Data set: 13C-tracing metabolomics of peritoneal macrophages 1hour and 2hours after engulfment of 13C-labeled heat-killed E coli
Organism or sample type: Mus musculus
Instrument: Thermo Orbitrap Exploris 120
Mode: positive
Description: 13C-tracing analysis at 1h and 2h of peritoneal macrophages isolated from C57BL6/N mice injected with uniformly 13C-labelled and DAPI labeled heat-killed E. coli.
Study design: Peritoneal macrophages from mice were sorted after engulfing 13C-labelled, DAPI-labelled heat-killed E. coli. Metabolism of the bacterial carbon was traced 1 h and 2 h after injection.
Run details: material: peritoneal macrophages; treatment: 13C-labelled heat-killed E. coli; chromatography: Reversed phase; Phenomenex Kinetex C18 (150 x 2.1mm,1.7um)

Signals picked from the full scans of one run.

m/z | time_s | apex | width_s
371.316 | 116 | 5.7e4 | 11
526.377 | 116 | 5.0e4 | 10
385.183 | 116 | 4.9e4 | 3
207.018 | 117 | 3.2e5 | 11
175.169 | 117 | 1.3e5 | 2
406.748 | 117 | 1.0e5 | 10
367.173 | 117 | 7.7e4 | 4
330.916 | 117 | 6.3e4 | 7
362.217 | 117 | 5.4e4 | 5
405.285 | 117 | 8.3e5 | 2
369.264 | 117 | 1.9e5 | 2
290.269 | 117 | 1.2e5 | 2
251.619 | 117 | 9.9e4 | 2
311.221 | 117 | 5.8e4 | 6
318.300 | 117 | 5.5e4 | 1
430.748 | 117 | 5.5e4 | 11
451.346 | 117 | 5.1e4 | 2
157.159 | 117 | 5.1e4 | 2
316.285 | 117 | 5.0e4 | 3
365.193 | 117 | 4.7e4 | 11
369.188 | 117 | 4.0e4 | 7
422.311 | 117 | 4.8e5 | 2
525.375 | 117 | 2.1e5 | 11
250.619 | 117 | 1.1e5 | 2
230.106 | 117 | 9.0e4 | 2
301.285 | 117 | 8.8e4 | 2
184.001 | 117 | 8.2e4 | 10
419.756 | 117 | 5.0e4 | 10
478.293 | 117 | 4.2e4 | 3
143.981 | 117 | 4.1e4 | 8
186.131 | 117 | 1.7e5 | 11
434.306 | 117 | 9.7e4 | 8
272.258 | 117 | 8.4e4 | 2
211.169 | 117 | 7.0e4 | 11
271.227 | 117 | 4.6e4 | 16
372.882 | 117 | 4.3e4 | 4
304.894 | 117 | 4.2e4 | 9
245.211 | 118 | 2.2e5 | 4
288.253 | 118 | 4.8e4 | 2
121.023 | 118 | 3.9e4 | 6
267.193 | 118 | 1.2e5 | 4
388.306 | 118 | 7.7e4 | 1
186.222 | 118 | 4.2e4 | 1
227.201 | 118 | 3.3e5 | 3
354.932 | 118 | 8.5e4 | 18
433.298 | 118 | 4.1e4 | 6
343.295 | 119 | 6.6e5 | 2
288.290 | 119 | 1.2e5 | 2
344.280 | 119 | 9.8e4 | 1
215.164 | 119 | 9.4e4 | 2
400.764 | 119 | 7.7e4 | 9
237.146 | 119 | 5.7e4 | 3
240.232 | 119 | 5.2e4 | 1
179.143 | 119 | 4.9e4 | 5
528.309 | 119 | 4.1e4 | 3
365.278 | 119 | 2.1e5 | 2
236.162 | 119 | 1.1e5 | 2
197.154 | 119 | 9.9e4 | 8
508.376 | 119 | 8.3e4 | 10
334.186 | 119 | 5.1e4 | 2
214.180 | 119 | 1.4e5 | 2
227.164 | 119 | 1.1e5 | 2
410.238 | 119 | 5.4e4 | 2
99.081 | 119 | 5.3e4 | 4
338.267 | 119 | 4.2e4 | 2
163.112 | 119 | 4.5e5 | 2
216.141 | 119 | 2.8e5 | 9
246.152 | 119 | 2.1e5 | 2
110.071 | 119 | 1.2e5 | 1
546.353 | 119 | 8.4e4 | 8
369.352 | 119 | 7.5e4 | 19
383.204 | 119 | 6.2e4 | 8
441.246 | 119 | 5.0e4 | 4
311.146 | 119 | 4.8e4 | 6
381.189 | 119 | 4.6e4 | 8
442.338 | 119 | 4.4e4 | 2
446.238 | 119 | 4.1e4 | 2
230.248 | 120 | 7.3e5 | 2
346.259 | 120 | 5.7e4 | 6
435.306 | 120 | 5.4e4 | 11
415.194 | 120 | 5.1e4 | 3
249.221 | 120 | 5.0e4 | 5
349.199 | 120 | 4.4e4 | 9
157.050 | 120 | 4.2e4 | 1
414.322 | 120 | 4.1e4 | 3
299.110 | 120 | 4.2e5 | 2
277.128 | 120 | 2.1e5 | 1
234.114 | 120 | 1.2e5 | 2
426.194 | 120 | 1.0e5 | 2
428.194 | 120 | 8.6e4 | 2
790.560 | 120 | 7.1e4 | 14
421.144 | 120 | 5.4e4 | 2
357.239 | 120 | 4.8e4 | 5
443.126 | 120 | 4.3e4 | 2
313.237 | 120 | 9.7e5 | 2
213.600 | 120 | 2.6e5 | 2
388.278 | 120 | 2.3e5 | 2
375.212 | 120 | 1.7e5 | 2
322.186 | 120 | 1.5e5 | 2
277.216 | 120 | 1.3e5 | 2
376.306 | 120 | 1.3e5 | 1
348.274 | 120 | 1.2e5 | 2
235.114 | 120 | 1.2e5 | 2
90.009 | 120 | 1.1e5 | 3
327.141 | 120 | 1.1e5 | 2
214.601 | 120 | 9.3e4 | 2
385.167 | 120 | 9.0e4 | 2
411.189 | 120 | 6.5e4 | 2
369.204 | 120 | 6.3e4 | 2
350.217 | 120 | 6.1e4 | 2
387.168 | 120 | 5.2e4 | 1
235.130 | 120 | 4.6e4 | 3
203.091 | 120 | 4.4e4 | 1
200.237 | 120 | 3.9e4 | 3
443.241 | 120 | 1.5e5 | 2
369.263 | 120 | 1.2e5 | 2
185.117 | 120 | 8.2e4 | 2
426.171 | 120 | 6.7e4 | 2
182.962 | 120 | 6.2e4 | 28
340.231 | 120 | 5.7e4 | 1
364.269 | 120 | 5.6e4 | 6
231.106 | 120 | 4.7e4 | 1
293.211 | 120 | 4.5e4 | 14
450.343 | 121 | 2.4e5 | 2
241.216 | 121 | 7.3e4 | 5
83.060 | 121 | 7.2e5 | 1
113.071 | 121 | 4.9e5 | 1
99.056 | 121 | 1.1e5 | 1
385.274 | 121 | 6.3e4 | 10
155.107 | 121 | 5.2e4 | 10
341.157 | 121 | 4.9e4 | 3
385.724 | 121 | 4.8e4 | 4
401.266 | 121 | 4.7e4 | 11
374.290 | 121 | 4.0e4 | 6
302.305 | 121 | 4.2e5 | 2
351.214 | 121 | 1.5e5 | 8
155.143 | 121 | 1.0e5 | 8
318.300 | 121 | 9.1e4 | 2
385.183 | 121 | 8.1e4 | 2
136.022 | 121 | 6.5e4 | 4
426.218 | 121 | 5.1e4 | 16
425.251 | 121 | 4.7e4 | 5
385.256 | 121 | 4.2e4 | 1
272.258 | 121 | 3.1e5 | 2
335.219 | 121 | 6.7e4 | 7
294.240 | 121 | 6.3e4 | 2
69.070 | 121 | 6.1e4 | 2
526.294 | 121 | 5.9e4 | 2
272.222 | 121 | 4.2e4 | 2
261.110 | 122 | 1.4e5 | 2
99.014 | 122 | 1.2e5 | 2
381.243 | 122 | 6.1e4 | 12
393.298 | 122 | 6.1e4 | 9
265.177 | 122 | 5.0e4 | 4
321.240 | 122 | 4.6e4 | 9
228.196 | 122 | 1.0e6 | 2
250.178 | 122 | 7.9e5 | 2
158.964 | 122 | 1.2e5 | 9
337.235 | 122 | 9.9e4 | 8
369.225 | 122 | 9.1e4 | 9
343.267 | 122 | 6.6e4 | 16
788.522 | 122 | 6.3e4 | 15
193.159 | 122 | 4.6e4 | 4
295.190 | 122 | 4.4e4 | 2
399.348 | 122 | 4.2e4 | 4
309.167 | 122 | 4.1e4 | 3
416.337 | 122 | 2.6e5 | 2
112.520 | 122 | 1.3e5 | 4
526.314 | 122 | 1.1e5 | 10
270.316 | 122 | 7.8e4 | 2
294.939 | 122 | 5.5e4 | 12
221.994 | 122 | 4.3e4 | 18
300.290 | 123 | 7.4e5 | 2
282.279 | 123 | 2.2e5 | 2
191.164 | 123 | 1.4e5 | 2
247.227 | 123 | 5.2e4 | 2
173.154 | 123 | 4.8e4 | 6
372.311 | 123 | 7.2e5 | 2
374.326 | 123 | 1.8e5 | 1
224.988 | 123 | 9.3e4 | 27
214.253 | 123 | 5.3e4 | 5
223.064 | 123 | 1.3e5 | 2
387.180 | 123 | 6.5e5 | 2
432.238 | 123 | 6.3e5 | 3
404.207 | 123 | 5.4e5 | 2
301.075 | 123 | 3.3e5 | 2
425.136 | 123 | 1.8e5 | 2
397.325 | 123 | 1.7e5 | 10
616.177 | 123 | 1.1e5 | 5
216.923 | 123 | 5.5e4 | 8
399.348 | 123 | 5.2e4 | 2
524.275 | 123 | 4.6e4 | 3
442.353 | 124 | 1.2e5 | 2
185.190 | 124 | 6.7e4 | 3
177.164 | 124 | 4.3e4 | 1
316.321 | 124 | 3.9e4 | 2
284.295 | 124 | 6.1e5 | 2
530.324 | 124 | 3.0e5 | 3
398.327 | 124 | 2.0e5 | 2
203.201 | 124 | 2.0e5 | 2
